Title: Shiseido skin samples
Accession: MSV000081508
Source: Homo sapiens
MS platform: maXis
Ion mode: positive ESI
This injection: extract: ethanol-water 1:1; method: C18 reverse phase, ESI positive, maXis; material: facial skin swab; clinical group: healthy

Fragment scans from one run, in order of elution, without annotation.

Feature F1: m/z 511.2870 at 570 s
strong (>30%): 142.939
medium (5-30%): 160.949 222.976 346.248 353.839 362.825 363.883 376.915 420.783 468.830 469.376 492.759 509.460 511.283

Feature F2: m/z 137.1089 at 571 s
strong (>30%): 137.106
medium (5-30%): 96.084

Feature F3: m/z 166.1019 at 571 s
strong (>30%): 166.100
medium (5-30%): 83.064 107.060 124.089 125.090 126.105 148.084 150.117

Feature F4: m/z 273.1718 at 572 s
strong (>30%): 273.168
medium (5-30%): 186.996 204.069 204.991 206.223 217.099

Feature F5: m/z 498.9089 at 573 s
strong (>30%): 90.980 107.963 158.963 226.946 282.871 304.852 330.956 360.871 390.858
medium (5-30%): 118.971 272.143 301.894 438.812 480.435

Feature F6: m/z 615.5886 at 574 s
strong (>30%): 117.088 188.935 275.119 282.696 322.872 342.773 403.811 422.821 430.799 447.119 484.726 522.755 551.744 613.915

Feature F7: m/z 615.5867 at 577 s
strong (>30%): 615.582
medium (5-30%): 187.036 226.948 308.898 320.853 323.861 344.816 344.850 362.828 444.870 446.771 597.007 613.181 613.500

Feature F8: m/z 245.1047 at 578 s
strong (>30%): 245.101
medium (5-30%): 124.089 184.892 228.966
weak (<5%): 193.070

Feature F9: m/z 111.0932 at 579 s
strong (>30%): 111.095
medium (5-30%): 92.946

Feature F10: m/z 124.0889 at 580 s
strong (>30%): 124.087
weak (<5%): 83.063 107.060

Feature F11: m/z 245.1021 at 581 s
strong (>30%): 158.970 177.931 230.135

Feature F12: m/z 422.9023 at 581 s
strong (>30%): 240.919
medium (5-30%): 216.921 218.929 222.906 235.088 262.893 282.868 308.909 321.194 348.891 360.852 378.857 421.282 422.897

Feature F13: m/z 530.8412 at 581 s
strong (>30%): 90.976 142.932 158.962 226.953 326.941 368.876 369.786
medium (5-30%): 227.237 344.815 378.315 470.176 528.389

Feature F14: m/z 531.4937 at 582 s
strong (>30%): 158.963 226.959 531.490
medium (5-30%): 172.042 222.906 284.844 289.235 294.938 322.867 341.054 364.985 392.956 488.772 528.386

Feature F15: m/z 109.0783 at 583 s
strong (>30%): 109.076

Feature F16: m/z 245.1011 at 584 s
strong (>30%): 107.966 124.088 189.051
medium (5-30%): 205.828 241.088

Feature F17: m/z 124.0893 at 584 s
strong (>30%): 124.088
medium (5-30%): 123.093
weak (<5%): 123.967

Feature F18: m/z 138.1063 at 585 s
strong (>30%): 137.105 138.101

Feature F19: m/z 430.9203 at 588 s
strong (>30%): 226.952
medium (5-30%): 158.971 203.127 205.122 224.997 227.868 294.946 300.872 322.868 363.022 363.245 386.854 388.972 428.997

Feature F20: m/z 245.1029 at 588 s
strong (>30%): 159.096 199.120 245.100
medium (5-30%): 135.004 204.131

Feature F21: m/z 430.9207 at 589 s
strong (>30%): 158.965 226.955 294.941
medium (5-30%): 90.977 228.048 261.918 290.965 300.875 313.194 364.879 365.197 368.872 385.172 429.279

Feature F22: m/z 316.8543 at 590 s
strong (>30%): 299.114 315.174
medium (5-30%): 148.932 158.961 205.075 296.991

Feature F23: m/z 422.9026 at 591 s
strong (>30%): 222.911 240.916 280.907 308.904 359.881 360.847
medium (5-30%): 139.151 140.144 140.902 226.967 246.890 345.815 376.892 421.195

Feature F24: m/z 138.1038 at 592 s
strong (>30%): 121.078 138.103

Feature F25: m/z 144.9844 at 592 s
strong (>30%): 121.966 144.981
medium (5-30%): 103.956 122.969
weak (<5%): 123.964

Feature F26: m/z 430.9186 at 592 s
strong (>30%): 226.954 300.888
medium (5-30%): 90.975 158.964 175.063 227.018 227.955 240.918 294.940 323.859 364.852 423.963 429.239 429.310

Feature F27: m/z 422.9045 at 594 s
strong (>30%): 222.908 240.918 308.906 360.841 376.896
medium (5-30%): 90.979 230.893 262.867 309.066 309.900 358.840 360.799 377.071 421.227

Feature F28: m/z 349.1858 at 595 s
strong (>30%): 349.184
medium (5-30%): 214.984 277.859 347.001 347.273
weak (<5%): 113.869

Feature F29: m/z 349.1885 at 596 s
strong (>30%): 349.185
medium (5-30%): 300.881 301.898

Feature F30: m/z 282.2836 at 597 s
strong (>30%): 282.281
medium (5-30%): 97.099 112.120 147.055 214.064 224.252 225.112 240.266 243.155 280.266
weak (<5%): 186.164
